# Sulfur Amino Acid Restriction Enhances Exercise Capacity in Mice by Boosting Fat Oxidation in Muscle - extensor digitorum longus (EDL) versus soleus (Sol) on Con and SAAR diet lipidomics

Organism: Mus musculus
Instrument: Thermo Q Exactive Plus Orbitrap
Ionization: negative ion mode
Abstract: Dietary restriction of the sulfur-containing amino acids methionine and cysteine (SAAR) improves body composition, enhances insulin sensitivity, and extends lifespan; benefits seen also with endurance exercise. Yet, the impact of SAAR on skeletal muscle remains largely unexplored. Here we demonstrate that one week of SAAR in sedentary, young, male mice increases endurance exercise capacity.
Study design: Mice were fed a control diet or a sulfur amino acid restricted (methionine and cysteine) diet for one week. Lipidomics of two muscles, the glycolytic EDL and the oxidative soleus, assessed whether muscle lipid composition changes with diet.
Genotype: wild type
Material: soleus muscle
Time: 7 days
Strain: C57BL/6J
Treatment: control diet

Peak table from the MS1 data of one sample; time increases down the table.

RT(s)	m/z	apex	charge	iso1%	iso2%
659	937.882	2.2e5	-	-	-
659	961.567	2.1e5	1	65	-
659	395.195	1.9e5	-	-	-
659	391.322	1.8e5	-	-	-
659	429.195	1.4e5	-	-	-
659	681.567	1.4e5	-	-	-
659	281.176	1.4e5	-	-	-
659	495.405	1.4e5	-	-	-
661	539.468	3.8e5	1	29	-
661	874.581	2.8e5	1	74	-
661	339.291	2.0e5	-	-	-
661	940.592	2.0e5	-	-	-
661	836.509	1.9e5	-	-	-
661	700.602	1.6e5	-	-	-
661	554.487	1.5e5	-	-	-
661	779.592	1.4e5	-	-	-
661	435.314	1.4e5	-	-	-
661	737.284	1.3e5	-	-	-
661	791.636	1.3e5	-	-	-
661	667.552	1.3e5	-	-	-
662	880.571	8.2e5	1	55	17
662	292.025	2.1e5	-	-	-
662	379.283	2.0e5	-	-	-
662	522.461	1.6e5	-	-	-
662	471.332	1.5e5	-	-	-
662	280.236	1.5e5	-	-	-
664	435.384	5.2e5	1	34	-
664	551.338	3.6e5	1	34	-
664	201.802	2.6e5	-	-	-
664	250.145	1.5e5	-	-	-
664	569.479	1.3e5	-	-	-
665	553.483	3.3e5	-	-	-
665	897.477	2.4e5	1	55	44
665	878.556	2.4e5	1	61	-
665	459.327	1.6e5	-	-	-
665	232.976	1.6e5	-	-	-
665	524.476	1.3e5	-	-	-
666	626.271	8.7e5	1	26	-
666	457.369	5.7e5	1	31	-
666	449.254	5.3e5	1	31	-
666	467.447	3.5e5	1	32	-
666	541.501	3.4e5	1	25	-
666	259.816	2.8e5	-	-	-
666	567.499	1.7e5	-	-	-
666	791.487	1.6e5	1	60	-
668	537.489	3.7e5	1	41	-
668	395.353	3.4e5	1	34	-
668	493.345	3.1e5	1	35	-
668	485.231	2.8e5	-	-	-
668	791.451	2.0e5	1	54	-
668	827.427	2.0e5	1	51	72
668	924.596	1.9e5	1	70	-
668	327.290	1.8e5	-	-	-
668	854.447	1.5e5	-	-	-
668	600.485	1.3e5	-	-	-
669	445.255	4.1e5	1	22	-
669	385.186	3.9e5	-	-	-
669	838.524	3.7e5	1	41	-
669	872.566	3.2e5	1	64	-
669	344.285	2.1e5	-	-	-
669	579.500	2.1e5	1	42	-
669	830.555	2.1e5	-	-	-
669	321.280	2.0e5	-	-	-
669	617.382	1.9e5	1	41	-
669	399.215	1.8e5	-	-	-
669	341.179	1.7e5	-	-	-
669	347.258	1.5e5	-	-	-
669	441.263	1.4e5	-	-	-
669	510.229	1.3e5	-	-	-
671	466.369	1.0e6	1	38	-
671	345.282	7.8e5	1	23	-
671	563.505	7.0e5	1	40	-
671	567.517	6.8e5	1	48	-
671	442.090	4.7e5	1	20	97
671	981.860	3.3e5	1	73	-
671	585.487	2.9e5	1	44	-
671	566.521	2.0e5	-	-	-
671	529.365	2.0e5	-	-	-
671	282.103	1.8e5	-	-	-
671	502.346	1.7e5	-	-	-
671	922.581	1.4e5	1	63	-
671	590.362	1.4e5	-	-	-
671	446.084	1.2e5	-	-	-
672	794.498	6.0e5	1	45	18
672	638.441	3.3e5	1	33	-
672	399.252	2.5e5	-	-	-
672	511.274	2.2e5	1	32	-
672	554.386	1.9e5	1	43	-
672	319.300	1.6e5	-	-	-
672	527.258	1.3e5	-	-	-
672	387.164	1.3e5	-	-	-
672	642.496	1.3e5	-	-	-
673	281.095	9.1e5	-	-	-
673	355.265	4.2e5	1	27	-
673	615.443	1.9e5	1	50	-
673	351.186	1.8e5	-	-	-
673	527.395	1.3e5	-	-	-
675	778.503	2.8e5	1	49	-
675	455.353	2.1e5	-	-	-
675	818.534	2.0e5	1	43	-
